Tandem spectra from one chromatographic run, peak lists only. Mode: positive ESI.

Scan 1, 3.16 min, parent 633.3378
211.147:100|292.131:97|293.119:78|339.205:69|310.143:66|183.151:62|520.278:51|242.152:28|324.232:23|452.289:21
247.111:16|521.280:14|212.146:13|294.122:13|311.154:13|340.205:12|129.103:10|182.084:10|306.218:9|184.154:8
503.254:8|453.289:7

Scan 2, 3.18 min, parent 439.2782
229.158:100|326.211:49|183.151:27|211.147:25|230.160:12|327.213:9|184.154:4|98.060:3|116.072:3|212.147:3
126.057:2|195.113:2|167.124:2|324.230:2|231.162:1|328.214:1

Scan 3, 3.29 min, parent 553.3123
229.157:100|326.209:84|327.212:21|200.141:18|230.162:10|228.136:7|183.119:5|155.119:4|325.189:3|195.112:2
201.138:2|167.120:2|211.146:2|213.124:2|129.103:2|328.207:2|141.107:2|120.084:1|247.111:1

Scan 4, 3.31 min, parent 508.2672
229.157:100|337.226:44|244.165:43|136.077:42|217.135:30|183.150:27|155.084:25|252.136:23|365.221:21|230.159:18
233.131:15|211.147:13|240.173:12|326.209:12|120.084:12|245.139:9|338.230:8|129.103:8|261.127:8|147.115:7
304.691:7|226.148:7

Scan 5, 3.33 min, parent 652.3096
279.137:100|211.147:22|183.151:14|280.139:14|233.131:12|136.077:10|261.127:8|374.210:7|442.201:7|356.201:3
212.149:3|229.156:2|539.253:2|234.134:2|281.145:2|443.204:2|375.210:2|471.262:1|244.129:1|262.129:1

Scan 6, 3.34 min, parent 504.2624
229.156:100|136.077:25|249.163:17|183.149:15|211.142:10|230.157:9|217.137:8|337.225:7|244.160:6|171.080:5
155.084:5|252.135:4|215.139:4|302.173:4|295.171:4|268.160:3

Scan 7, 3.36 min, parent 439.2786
211.147:100|183.151:89|229.157:37|326.210:15|212.149:12|116.072:12|184.153:10|230.160:5|324.231:4|327.213:4
255.173:2|126.057:2|325.230:2|167.153:1|213.148:1|231.123:1|98.063:1|155.158:1

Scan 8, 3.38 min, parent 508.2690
229.157:100|136.078:43|244.167:31|337.225:31|183.151:24|217.137:19|155.084:19|230.159:18|365.220:16|249.162:14
233.133:10|252.137:10|120.084:10|240.173:9|245.139:8|338.230:7|261.127:6|302.167:5|484.291:5|226.155:5
147.114:5|127.088:4

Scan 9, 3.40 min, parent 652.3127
279.137:100|211.146:28|229.156:22|183.150:14|233.131:13|280.142:12|374.203:8|136.079:7|261.128:7|356.198:7
277.154:6|442.210:6|120.081:5|226.125:5|294.105:4|245.135:4|171.077:4|230.153:4|244.133:4|539.257:3

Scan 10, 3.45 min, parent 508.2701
337.225:100|244.168:98|217.135:59|136.078:59|365.219:53|252.135:48|183.150:47|155.084:47|233.130:34|240.172:25
261.127:23|338.229:21|226.157:19|120.083:18|245.139:16|484.286:14|229.156:13|147.114:13|366.222:13|218.138:13
127.088:11|304.695:10

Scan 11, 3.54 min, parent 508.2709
337.226:100|244.168:99|217.135:68|365.220:57|136.078:54|155.083:44|252.135:41|183.150:38|233.131:34|240.172:32
245.137:24|338.229:23|226.157:22|120.083:19|261.127:16|399.202:14|366.221:11|484.296:11|147.114:11|304.698:10
218.139:10|454.303:9

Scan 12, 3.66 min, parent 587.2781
270.184:100|337.225:52|233.131:47|244.164:39|365.220:37|136.077:30|261.125:30|217.135:27|183.150:27|155.084:23
271.186:22|173.131:21|245.134:21|120.083:20|252.141:16|338.225:14|240.172:14|127.091:11|317.700:9|384.185:9
484.298:8|211.149:7

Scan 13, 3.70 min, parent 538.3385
215.141:100|211.146:86|229.157:80|183.150:43|230.159:18|216.146:12|169.135:10|212.151:10|324.233:7|310.215:7
184.155:6|328.228:5|197.133:5|425.269:4|233.133:4|126.055:3|136.077:3|217.143:3|261.125:3|263.139:3

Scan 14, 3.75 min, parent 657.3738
360.194:100|263.141:63|361.196:19|199.146:13|264.145:9|171.151:7|197.129:3|296.198:3|298.212:2|362.198:2
169.134:2|195.113:2|126.055:2|459.261:2|324.194:2|280.203:2|200.148:1|395.264:1|166.088:1

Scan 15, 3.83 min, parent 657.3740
360.195:100|263.142:52|361.197:21|199.147:10|264.143:7|171.152:4|197.130:3|195.115:2|296.196:2|459.262:2
362.197:2|298.214:2|280.205:2|169.135:1|200.146:1|126.057:1|324.192:1

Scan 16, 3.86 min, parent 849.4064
341.184:100|244.131:41|342.187:23|474.214:17|684.348:15|245.132:11|346.152:8|263.141:7|147.076:6|530.785:6
446.216:5|363.177:5|685.355:5|531.289:5|526.256:4|656.354:4|343.193:4|326.198:4|360.196:4|488.255:4
120.084:4|475.212:3

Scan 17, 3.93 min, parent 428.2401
298.180:100|397.246:55|199.110:55|263.142:47|197.130:47|296.201:35|171.116:33|169.135:27|280.171:19|299.184:16
369.254:14|398.248:11|379.237:7|297.202:6|264.145:6|236.142:6|200.114:6|198.134:6|181.105:5|185.133:5
209.101:5|360.196:5

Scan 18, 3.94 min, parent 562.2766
263.141:100|226.156:40|120.082:23|536.285:18|326.173:18|264.145:17|373.224:17|129.104:16|389.218:14|169.135:14
217.136:13|209.093:13|245.129:10|537.289:9|355.209:8|466.235:8|197.129:8|279.176:7|390.220:7|181.100:7
317.177:7|292.165:7

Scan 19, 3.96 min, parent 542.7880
263.142:100|360.193:52|197.130:23|296.198:22|169.135:22|230.117:21|264.146:15|298.179:15|331.164:12|361.196:10
397.244:8|119.085:7|280.169:5|297.201:5|313.159:5|509.272:4|202.122:4|120.082:4|226.155:4|213.094:4
299.184:4|398.241:4

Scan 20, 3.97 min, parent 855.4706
360.195:100|397.246:32|263.142:24|298.179:23|496.313:22|361.197:18|296.199:7|398.249:7|369.252:7|468.320:6
199.113:6|497.316:6|197.130:6|478.303:5|459.262:4|395.263:4|264.145:4|169.135:3|299.181:3|280.169:3
379.236:3|362.199:3

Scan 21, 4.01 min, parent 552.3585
229.158:100|211.148:42|183.151:22|230.161:13|324.230:8|212.149:4|342.240:4|306.222:4|184.154:3|439.290:2
325.234:2|421.283:1|307.220:1

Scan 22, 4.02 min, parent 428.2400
298.178:100|199.112:61|397.245:57|263.141:49|296.200:41|197.130:31|169.136:26|280.171:22|171.119:22|398.247:18
369.255:16|120.082:12|268.203:11|279.174:11|395.263:10|299.180:10|297.202:9|198.132:9|379.239:8|264.152:7
236.142:7|360.192:6

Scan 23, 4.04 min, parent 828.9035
341.184:100|244.132:42|226.121:22|434.204:22|342.187:17|673.337:14|323.173:11|526.267:11|395.229:10|406.211:9
531.256:8|245.133:8|209.095:7|436.253:6|645.341:6|435.209:6|296.162:5|674.339:5|198.125:5|115.088:5
278.153:4|147.079:4

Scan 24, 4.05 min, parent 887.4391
365.221:100|480.283:93|337.225:69|183.151:29|233.132:20|481.285:19|155.084:18|261.127:16|252.137:15|366.223:15
338.228:14|772.406:13|627.354:12|263.140:11|120.082:10|408.189:10|245.131:9|211.145:9|512.286:8|136.077:7
240.173:7|217.136:6

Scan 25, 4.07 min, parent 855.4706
360.193:100|397.246:31|263.142:30|496.312:22|298.178:20|361.197:18|341.186:12|296.199:8|197.129:8|398.240:7
244.132:6|199.112:6|497.316:5|478.302:5|468.320:5|395.263:4|209.096:3|369.251:3|229.159:3|264.145:3
469.312:3|195.114:3

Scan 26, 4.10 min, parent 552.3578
229.157:100|211.147:38|183.151:22|230.160:12|324.231:6|306.220:5|212.151:5|342.241:4|184.155:3|421.280:2
439.293:2|126.058:1|255.172:1|343.243:1|226.123:1|325.233:1

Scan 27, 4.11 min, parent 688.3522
338.136:100|169.135:98|409.211:61|437.205:56|197.130:29|116.073:17|339.140:16|155.082:15|410.229:13|241.088:13
573.315:12|438.210:12|393.224:12|683.400:10|263.138:10|302.150:9|310.214:9|170.136:8|385.219:8|245.133:8
255.101:7|574.319:7

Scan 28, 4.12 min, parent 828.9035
341.185:100|244.132:40|434.204:23|226.122:20|342.186:18|673.339:12|526.269:12|395.229:11|209.097:10|406.211:9
323.176:9|245.132:8|296.163:7|531.257:6|436.252:6|645.346:6|435.206:6|198.127:5|115.088:5|377.220:5
263.143:5|367.235:4

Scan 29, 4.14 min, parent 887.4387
365.220:100|480.282:94|337.225:72|263.143:41|481.284:33|261.125:30|233.130:25|252.132:23|366.223:23|245.133:22
211.145:22|183.150:19|155.083:15|136.078:14|341.185:13|383.222:13|627.352:12|240.169:12|120.084:12|512.283:11
562.263:11|338.229:11

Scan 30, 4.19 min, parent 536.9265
263.142:100|226.157:49|217.136:30|129.103:29|169.135:26|245.130:23|389.198:22|240.136:21|136.077:19|326.175:14
264.148:14|197.129:13|120.083:12|376.170:12|241.124:12|258.145:11|360.192:10|371.193:9|166.091:9|195.112:9
309.192:8|213.127:8

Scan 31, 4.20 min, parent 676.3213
263.141:100|226.156:24|376.169:15|264.144:14|389.216:13|217.135:12|120.083:11|326.174:10|245.130:8|209.096:8
129.104:7|166.087:6|169.135:5|201.107:5|197.131:5|227.157:5|417.217:4|229.108:4|360.190:4|371.208:4
181.100:4|358.161:4

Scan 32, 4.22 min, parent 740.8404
263.142:100|217.135:23|226.157:23|264.143:17|233.096:15|245.130:12|714.388:8|326.171:8|167.086:7|185.095:6
633.340:6|166.088:5|129.104:5|261.092:5|389.217:5|209.094:5|169.137:5|489.231:4|227.155:4|374.169:4
197.128:4|340.136:4

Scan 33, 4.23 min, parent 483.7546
263.141:100|296.199:78|169.135:69|197.130:61|360.193:39|395.265:29|409.209:29|310.141:27|381.213:24|292.130:20
264.143:18|393.252:13|140.072:13|367.272:12|297.203:11|198.133:10|294.183:8|365.254:8|170.139:8|361.196:7
120.082:7|396.270:6

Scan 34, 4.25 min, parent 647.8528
263.141:100|360.192:73|361.197:23|264.145:14|523.286:14|541.296:13|197.127:11|211.145:10|440.248:9|298.178:7
169.136:7|183.148:7|120.081:7|217.138:7|312.193:6|155.083:5|229.161:5|422.237:5|496.317:5

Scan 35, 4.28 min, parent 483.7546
263.140:100|296.200:68|169.135:57|197.130:44|360.193:43|395.263:29|409.209:25|381.216:23|310.143:21|264.142:20
292.133:16|393.251:16|297.200:10|396.271:8|361.197:8|367.268:8|294.180:7|198.133:7|382.215:6|195.107:6
170.139:6|140.074:6

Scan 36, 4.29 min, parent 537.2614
263.142:100|226.158:59|129.103:40|217.134:30|169.135:26|120.081:23|245.131:21|240.137:20|326.173:19|306.218:17
389.199:15|136.078:14|197.129:14|264.146:14|371.189:14|258.146:12|372.171:12|241.123:10|376.172:9|213.127:9
166.086:9|215.120:9

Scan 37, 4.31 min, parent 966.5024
360.192:100|263.141:22|508.277:20|409.208:19|361.195:17|509.276:6|381.215:6|480.280:4|310.142:4|264.143:4
169.136:4|410.210:3|607.341:3|459.261:3|296.198:2|292.133:2|197.131:2|362.199:2|382.215:1|481.282:1

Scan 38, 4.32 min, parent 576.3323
404.729:100|390.732:87|342.207:54|405.230:52|391.233:52|183.151:36|410.250:32|155.084:30|313.694:29|231.172:28
447.272:26|342.705:26|331.193:25|127.088:20|356.204:19|254.155:18|317.197:18|467.272:17|356.705:17|211.147:16
405.731:15|391.732:13

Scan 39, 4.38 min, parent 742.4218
211.146:100|441.307:76|183.151:67|324.231:57|231.173:38|155.083:35|399.203:31|302.152:29|284.142:27|484.292:27
512.287:26|127.087:20|442.310:18|189.088:17|274.158:17|245.133:15|371.209:15|217.134:15|212.149:14|597.378:13
370.214:11|400.205:11

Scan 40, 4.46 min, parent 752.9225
360.195:100|263.142:56|361.197:19|264.144:8|308.198:4|211.146:4|638.352:4|195.113:3|537.303:3|409.244:3
362.201:3|183.149:2|296.200:2|197.130:2|424.753:2|126.056:2|459.259:2|620.339:2|169.136:2|639.361:1
733.423:1|391.236:1

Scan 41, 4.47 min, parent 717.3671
245.118:100|409.210:63|381.218:35|583.326:32|508.277:28|310.143:24|169.136:24|455.267:22|342.185:18|410.213:18
246.118:15|292.132:13|584.326:12|472.294:10|480.283:10|296.200:10|189.088:10|120.083:8|509.277:8|358.210:8
197.132:8|217.136:7

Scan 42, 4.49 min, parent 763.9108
360.194:100|263.142:49|361.196:24|707.396:19|707.898:14|211.146:12|183.151:10|264.146:8|308.197:7|708.403:7
382.174:7|195.114:5|126.056:4|527.804:4|362.202:4|409.244:3|212.149:3|638.353:3|658.868:2|478.265:2
98.062:2|528.306:2

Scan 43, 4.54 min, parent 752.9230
360.195:100|263.142:55|361.197:19|264.145:7|638.355:4|308.198:3|211.146:3|409.246:3|362.200:3|195.114:3
183.151:3|197.132:2|537.304:2|296.199:2|620.343:2|650.392:2|169.136:2|126.055:2|391.233:2|474.282:1
610.358:1|733.422:1

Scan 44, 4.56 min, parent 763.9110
360.195:100|263.142:49|707.897:19|707.400:18|361.199:16|211.146:15|183.151:12|708.397:8|264.146:7|308.199:7
382.174:6|197.126:4|527.800:4|362.196:4|658.875:3|659.373:3|421.279:3|126.055:3|195.111:3|708.908:3
479.288:2|167.122:2

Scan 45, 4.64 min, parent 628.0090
292.132:100|136.078:71|181.099:53|169.135:40|421.171:38|231.172:38|275.104:25|197.129:23|183.150:22|293.131:19
264.137:12|258.098:11|211.146:10|182.100:10|510.802:9|496.808:9|410.251:9|118.086:9|326.175:8|241.086:8
280.165:8|230.107:8

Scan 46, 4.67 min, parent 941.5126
292.132:100|421.173:79|441.306:36|136.078:35|181.099:23|231.173:21|211.146:19|275.105:19|169.134:18|197.129:18
422.175:16|293.132:14|258.110:14|617.293:14|310.213:14|324.232:14|615.871:12|183.151:11|730.379:10|730.955:10
326.173:9|404.147:9

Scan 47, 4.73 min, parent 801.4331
437.204:100|338.136:90|169.134:74|409.209:69|342.239:65|183.150:40|211.146:22|310.212:17|410.221:16|197.129:16
245.183:14|339.142:14|438.210:14|461.270:12|367.231:12|550.288:10|343.242:10|170.138:8|559.334:8|711.396:8
607.306:7|155.084:6

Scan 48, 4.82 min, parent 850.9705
437.205:100|409.210:56|338.137:47|169.136:43|231.173:38|441.308:25|211.147:24|550.287:24|438.208:22|183.151:19
324.231:13|410.215:11|630.842:11|615.874:10|197.130:9|461.272:9|607.309:9|711.395:8|510.806:8|616.852:8
517.812:8|339.139:7

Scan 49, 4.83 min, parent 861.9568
437.204:100|169.135:85|409.209:74|338.136:69|231.172:52|211.146:38|183.151:36|438.208:32|550.290:29|441.304:28
500.289:25|649.818:23|197.130:20|461.269:18|754.890:18|812.451:17|755.389:16|742.446:16|650.318:15|324.231:15
741.941:14|812.957:14

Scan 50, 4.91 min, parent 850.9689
437.205:100|409.210:67|338.135:55|231.173:53|169.136:50|441.308:35|211.147:32|550.288:22|438.210:21|183.151:19
197.129:15|324.232:14|607.309:13|310.216:12|442.310:12|410.220:11|367.235:11|339.139:11|461.270:8|684.397:8
551.291:8|630.841:8

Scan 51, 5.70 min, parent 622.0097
540.007:100|477.988:38|475.995:30|558.015:28|455.984:26|393.971:24|413.980:19|331.958:19|415.972:17|289.942:15
541.010:13|290.927:12|287.948:11|351.963:11|329.960:10|267.938:10|333.953:9|269.939:8|311.954:8|274.937:7
353.968:7|248.923:7

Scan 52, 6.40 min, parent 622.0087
540.006:100|477.988:39|393.969:37|558.017:29|475.997:24|455.989:22|331.954:20|413.974:17|541.010:14|415.973:14
289.945:14|269.935:12|457.981:11|290.932:10|351.960:9|292.928:9|125.994:8|247.935:8|311.951:7|349.968:7
291.937:7|267.943:7

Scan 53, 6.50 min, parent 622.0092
540.008:100|558.019:48|477.989:46|475.996:36|393.969:30|455.988:29|331.957:25|413.976:20|415.976:19|289.941:19
329.965:16|541.005:14|125.992:12|291.944:11|287.952:11|353.954:11|373.973:10|267.942:10|269.943:10|351.964:10
336.956:10|309.958:9

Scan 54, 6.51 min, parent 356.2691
310.275:100|142.087:31|311.278:22|96.081:19|143.091:5|124.077:5|312.279:3|98.061:3

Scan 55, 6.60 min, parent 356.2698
310.276:100|142.088:29|311.279:28|96.081:10|143.089:3|124.077:3|312.284:2

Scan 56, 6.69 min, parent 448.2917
402.299:100|234.115:50|403.305:19|216.104:15|135.067:9|188.110:9|262.110:9|235.118:8|107.050:7|404.302:3
136.074:3|133.068:3|280.120:3|217.106:2|198.092:2|284.272:2

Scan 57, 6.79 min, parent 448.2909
402.301:100|234.114:51|403.302:28|216.104:12|262.109:10|135.069:8|107.050:7|235.116:6|188.107:6|136.074:4
280.122:3|177.056:3

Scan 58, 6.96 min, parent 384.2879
338.306:100|170.119:46|339.307:27|124.113:14|198.113:13|152.108:9|382.294:6|336.289:6|223.079:6|171.122:4
251.072:4|340.324:3|168.105:3|98.061:3|284.260:3

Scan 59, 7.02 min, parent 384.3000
338.308:100|170.119:31|339.312:24|152.108:16|124.114:13|198.115:10|223.080:5|216.126:4|171.120:3|251.073:3
340.318:3|98.062:2|195.082:2|133.068:2|284.262:2|114.057:2|107.084:2|125.113:2|336.297:2|153.109:1
127.042:1|233.063:1

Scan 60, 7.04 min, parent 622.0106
540.003:100|477.990:65|558.015:39|455.988:30|475.998:26|393.971:24|413.975:22|541.008:21|331.954:20|351.960:19
415.971:16|333.959:15|247.933:14|290.932:13|289.949:12|269.941:11|291.936:10|373.973:9|309.952:9

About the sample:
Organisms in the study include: Xanthomonas retroflexus, Paenibacillus amylolyticus
Instrument: microTOF LC
Study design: Two co-isolated soil bacteria, Xanthomonas retroflexus and Paenibacillus amylolyticus, were spotted on agar alone or side by side. Agar plugs across the colonies and the interaction zone were extracted and analysed by LC-MS/MS metabolomics at 24 and 48 hours to see how the interaction changes the local chemistry.
Preparation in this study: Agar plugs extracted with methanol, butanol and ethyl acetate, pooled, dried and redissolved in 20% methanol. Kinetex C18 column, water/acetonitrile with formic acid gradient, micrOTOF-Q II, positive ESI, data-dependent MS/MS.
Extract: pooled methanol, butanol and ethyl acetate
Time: 48 h
Medium: 50% tryptic soy agar
Dataset: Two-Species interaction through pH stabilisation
